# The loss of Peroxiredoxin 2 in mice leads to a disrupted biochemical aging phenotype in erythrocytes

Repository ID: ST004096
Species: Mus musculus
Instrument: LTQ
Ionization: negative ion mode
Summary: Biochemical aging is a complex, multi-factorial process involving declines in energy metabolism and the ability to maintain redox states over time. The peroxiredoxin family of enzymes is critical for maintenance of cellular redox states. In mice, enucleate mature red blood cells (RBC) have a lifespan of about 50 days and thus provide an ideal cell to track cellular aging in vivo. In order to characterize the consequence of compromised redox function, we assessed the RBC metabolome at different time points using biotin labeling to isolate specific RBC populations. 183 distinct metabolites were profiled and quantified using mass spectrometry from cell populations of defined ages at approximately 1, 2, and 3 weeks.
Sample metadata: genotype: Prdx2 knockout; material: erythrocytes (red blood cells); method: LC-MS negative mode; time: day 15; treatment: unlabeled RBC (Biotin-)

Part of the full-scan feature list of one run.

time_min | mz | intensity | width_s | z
6.02 | 147.1 | 1.1e4 | 32 | -
6.02 | 169.2 | 1.0e4 | 24 | -
6.02 | 315.4 | 9.5e3 | 14 | -
6.02 | 280.4 | 8.5e3 | 6 | -
6.02 | 830.3 | 8.2e3 | 2 | -
6.02 | 442.8 | 7.9e3 | 11 | -
6.02 | 389.2 | 7.0e3 | 5 | -
6.02 | 196.2 | 6.6e3 | 2 | -
6.02 | 676.8 | 6.0e3 | 2 | -
6.02 | 512.3 | 5.7e3 | 2 | -
6.02 | 575.7 | 5.6e3 | 4 | -
6.02 | 495.4 | 5.2e3 | 3 | 1
6.02 | 202.2 | 5.1e3 | 12 | -
6.02 | 235.1 | 5.0e3 | 4 | -
6.03 | 804.4 | 1.1e4 | 9 | -
6.03 | 399.4 | 9.9e3 | 6 | -
6.03 | 475.5 | 9.7e3 | 6 | -
6.03 | 666.8 | 8.1e3 | 3 | -
6.03 | 108.0 | 7.5e3 | 8 | -
6.03 | 116.2 | 7.3e3 | 5 | -
6.03 | 464.5 | 7.3e3 | 4 | -
6.03 | 321.5 | 6.7e3 | 7 | -
6.03 | 810.5 | 6.7e3 | 9 | 1
6.03 | 393.4 | 6.1e3 | 7 | -
6.03 | 903.7 | 5.1e3 | 12 | -
6.03 | 637.6 | 5.0e3 | 3 | -
6.03 | 608.7 | 2.8e3 | 4 | -
6.03 | 871.3 | 1.5e4 | 9 | -
6.03 | 840.0 | 1.4e4 | 8 | -
6.03 | 653.6 | 1.1e4 | 3 | 1
6.03 | 448.5 | 8.9e3 | 6 | -
6.03 | 314.3 | 8.6e3 | 5 | -
6.03 | 881.2 | 8.1e3 | 7 | -
6.03 | 708.8 | 7.7e3 | 8 | -
6.03 | 866.0 | 7.5e3 | 9 | -
6.03 | 821.5 | 7.1e3 | 5 | -
6.03 | 682.5 | 6.7e3 | 5 | -
6.03 | 366.5 | 6.3e3 | 4 | -
6.03 | 258.4 | 5.5e3 | 6 | -
6.03 | 221.2 | 4.4e3 | 12 | -
6.03 | 493.5 | 3.8e3 | 2 | -
6.03 | 611.6 | 3.6e3 | 7 | -
6.03 | 890.2 | 3.5e3 | 2 | -
6.03 | 413.9 | 3.1e3 | 4 | -
6.04 | 804.7 | 1.3e4 | 3 | -
6.04 | 111.1 | 8.2e3 | 6 | -
6.04 | 776.6 | 7.9e3 | 5 | -
6.04 | 429.3 | 7.4e3 | 2 | -
6.04 | 669.1 | 6.1e3 | 4 | -
6.04 | 491.1 | 6.0e3 | 3 | -
6.04 | 476.6 | 6.0e3 | 13 | -
6.04 | 310.4 | 5.5e3 | 10 | -
6.04 | 705.8 | 5.3e3 | 7 | -
6.04 | 387.7 | 5.0e3 | 3 | -
6.04 | 344.1 | 4.8e3 | 5 | -
6.04 | 292.3 | 4.2e3 | 4 | -
6.04 | 595.1 | 3.2e3 | 2 | -
6.05 | 354.6 | 1.5e4 | 4 | -
6.05 | 374.2 | 9.9e3 | 6 | -
6.05 | 197.2 | 9.4e3 | 9 | -
6.05 | 616.6 | 9.1e3 | 2 | 1
6.05 | 141.1 | 8.9e3 | 13 | -
6.05 | 474.4 | 8.1e3 | 4 | -
6.05 | 296.3 | 4.1e3 | 2 | -
6.05 | 432.4 | 3.9e3 | 9 | -
6.05 | 384.6 | 3.3e3 | 4 | -
6.05 | 378.3 | 3.1e3 | 4 | -
6.05 | 869.0 | 2.9e3 | 6 | -
6.05 | 634.0 | 1.1e4 | 4 | -
6.05 | 872.3 | 9.2e3 | 13 | -
6.05 | 126.2 | 6.5e3 | 11 | -
6.05 | 829.5 | 6.1e3 | 10 | -
6.05 | 428.7 | 5.2e3 | 3 | -
6.05 | 402.1 | 4.4e3 | 6 | -
6.05 | 909.2 | 4.4e3 | 4 | -
6.05 | 478.4 | 4.2e3 | 4 | -
6.05 | 488.7 | 2.7e3 | 5 | -
6.06 | 278.3 | 1.3e4 | 10 | -
6.06 | 182.2 | 1.0e4 | 40 | -
6.06 | 371.1 | 8.5e3 | 6 | -
6.06 | 638.5 | 8.5e3 | 7 | -
6.06 | 679.7 | 6.2e3 | 7 | -
6.06 | 520.8 | 6.1e3 | 4 | -
6.06 | 878.8 | 4.9e3 | 2 | -
6.06 | 274.4 | 4.8e3 | 4 | -
6.06 | 444.1 | 3.8e3 | 4 | -
6.06 | 433.8 | 3.6e3 | 2 | -
6.06 | 824.8 | 3.4e3 | 2 | -
6.06 | 567.4 | 2.2e3 | 5 | -
6.07 | 325.3 | 1.6e4 | 3 | -
6.07 | 817.4 | 1.5e4 | 2 | -
6.07 | 665.8 | 1.3e4 | 4 | -
6.07 | 261.3 | 1.0e4 | 3 | -
6.07 | 880.4 | 7.7e3 | 6 | -
6.07 | 452.4 | 7.3e3 | 3 | -
6.07 | 170.2 | 7.0e3 | 12 | -
6.07 | 341.4 | 6.1e3 | 9 | -
6.07 | 338.3 | 6.1e3 | 7 | -
6.07 | 453.5 | 4.6e3 | 5 | -
6.07 | 380.3 | 4.1e3 | 3 | -
6.07 | 234.3 | 3.9e3 | 2 | -
6.07 | 805.5 | 1.0e4 | 6 | -
6.07 | 888.0 | 8.7e3 | 2 | -
6.07 | 302.7 | 8.1e3 | 3 | -
6.07 | 342.3 | 6.7e3 | 2 | -
6.07 | 427.3 | 5.4e3 | 11 | -
6.07 | 479.4 | 5.3e3 | 6 | -
6.07 | 699.8 | 4.2e3 | 5 | -
6.07 | 953.8 | 2.8e3 | 3 | -
6.07 | 631.6 | 2.8e3 | 3 | -
6.08 | 355.1 | 1.3e4 | 2 | -
6.08 | 329.5 | 1.3e4 | 7 | -
6.08 | 644.8 | 7.0e3 | 4 | -
6.08 | 580.4 | 6.6e3 | 4 | -
6.08 | 160.4 | 5.5e3 | 7 | -
6.08 | 809.3 | 4.9e3 | 5 | -
6.08 | 929.7 | 4.4e3 | 13 | -
6.08 | 468.9 | 2.9e3 | 3 | -
6.08 | 768.6 | 2.7e3 | 5 | -
6.09 | 407.5 | 1.2e4 | 2 | -
6.09 | 882.3 | 1.1e4 | 13 | -
6.09 | 830.8 | 9.6e3 | 5 | -
6.09 | 691.7 | 9.0e3 | 3 | -
6.09 | 392.8 | 7.9e3 | 9 | -
6.09 | 695.5 | 7.3e3 | 4 | -
6.09 | 693.3 | 6.5e3 | 10 | -
6.09 | 218.2 | 5.9e3 | 11 | -
6.09 | 609.6 | 4.8e3 | 5 | -
6.09 | 711.5 | 4.7e3 | 4 | -
6.09 | 592.7 | 4.6e3 | 7 | -
6.09 | 140.2 | 4.5e3 | 7 | -
6.09 | 704.4 | 4.1e3 | 3 | -
6.10 | 719.6 | 1.5e4 | 14 | 1
6.10 | 353.3 | 1.3e4 | 2 | -
6.10 | 259.2 | 9.2e3 | 6 | -
6.10 | 751.5 | 8.6e3 | 3 | -
6.10 | 680.5 | 8.5e3 | 4 | -
6.10 | 268.5 | 7.6e3 | 9 | -
6.10 | 377.2 | 7.5e3 | 8 | -
6.10 | 902.8 | 4.9e3 | 15 | -
6.10 | 639.4 | 3.1e3 | 6 | -
6.10 | 723.6 | 1.4e4 | 7 | -
6.10 | 689.9 | 1.0e4 | 7 | -
6.10 | 667.6 | 8.1e3 | 9 | -
6.10 | 849.2 | 7.9e3 | 9 | -
6.10 | 358.2 | 6.1e3 | 10 | -
6.10 | 431.3 | 6.1e3 | 7 | -
6.10 | 734.7 | 5.6e3 | 5 | -
6.10 | 296.4 | 5.6e3 | 6 | -
6.10 | 825.8 | 5.4e3 | 6 | -
6.10 | 391.0 | 4.3e3 | 4 | -
6.10 | 841.8 | 3.9e3 | 3 | -
6.10 | 433.3 | 3.9e3 | 3 | -
6.10 | 156.3 | 3.8e3 | 3 | -
6.10 | 457.3 | 3.5e3 | 2 | -
6.10 | 851.4 | 2.8e3 | 3 | -
6.11 | 886.1 | 1.6e4 | 4 | -
6.11 | 694.5 | 1.4e4 | 9 | -
6.11 | 664.8 | 1.3e4 | 3 | -
6.11 | 854.3 | 8.8e3 | 4 | 1
6.11 | 788.5 | 3.8e3 | 6 | -
6.11 | 738.4 | 2.9e3 | 4 | -
6.11 | 398.9 | 1.5e4 | 16 | -
6.11 | 763.9 | 1.5e4 | 6 | -
6.11 | 351.4 | 9.8e3 | 8 | -
6.11 | 381.4 | 9.7e3 | 16 | -
6.11 | 596.5 | 6.1e3 | 4 | -
6.11 | 623.7 | 5.8e3 | 2 | -
6.11 | 421.4 | 5.7e3 | 13 | -
6.11 | 369.4 | 5.5e3 | 16 | -
6.11 | 389.7 | 5.3e3 | 5 | -
6.11 | 349.4 | 3.9e3 | 3 | -
6.11 | 657.0 | 3.7e3 | 5 | -
6.11 | 669.6 | 3.3e3 | 4 | -
6.12 | 750.4 | 1.0e4 | 5 | -
6.12 | 264.3 | 9.9e3 | 7 | -
6.12 | 840.1 | 8.7e3 | 4 | -
6.12 | 154.2 | 5.0e3 | 6 | -
6.12 | 654.3 | 4.4e3 | 4 | -
6.12 | 823.5 | 4.2e3 | 5 | -
6.12 | 260.2 | 3.4e3 | 6 | -
6.12 | 587.5 | 3.4e3 | 5 | -
6.13 | 682.7 | 8.0e3 | 5 | -
6.13 | 202.2 | 8.0e3 | 3 | -
6.13 | 477.6 | 6.4e3 | 16 | -
6.13 | 787.7 | 4.4e3 | 3 | -
6.13 | 412.4 | 4.1e3 | 5 | -
6.13 | 891.5 | 3.8e3 | 4 | -
6.13 | 795.2 | 3.6e3 | 4 | -
6.13 | 747.7 | 3.2e3 | 5 | -
6.13 | 426.3 | 3.1e3 | 5 | -
6.13 | 643.6 | 2.6e3 | 3 | -
6.14 | 357.0 | 8.6e3 | 4 | -
6.14 | 652.6 | 8.2e3 | 11 | -
6.14 | 724.6 | 7.3e3 | 2 | -
6.14 | 806.8 | 7.2e3 | 2 | -
6.14 | 263.3 | 6.0e3 | 6 | -
6.14 | 360.4 | 5.7e3 | 7 | -
6.14 | 355.8 | 5.6e3 | 2 | -
6.14 | 867.6 | 5.6e3 | 5 | -
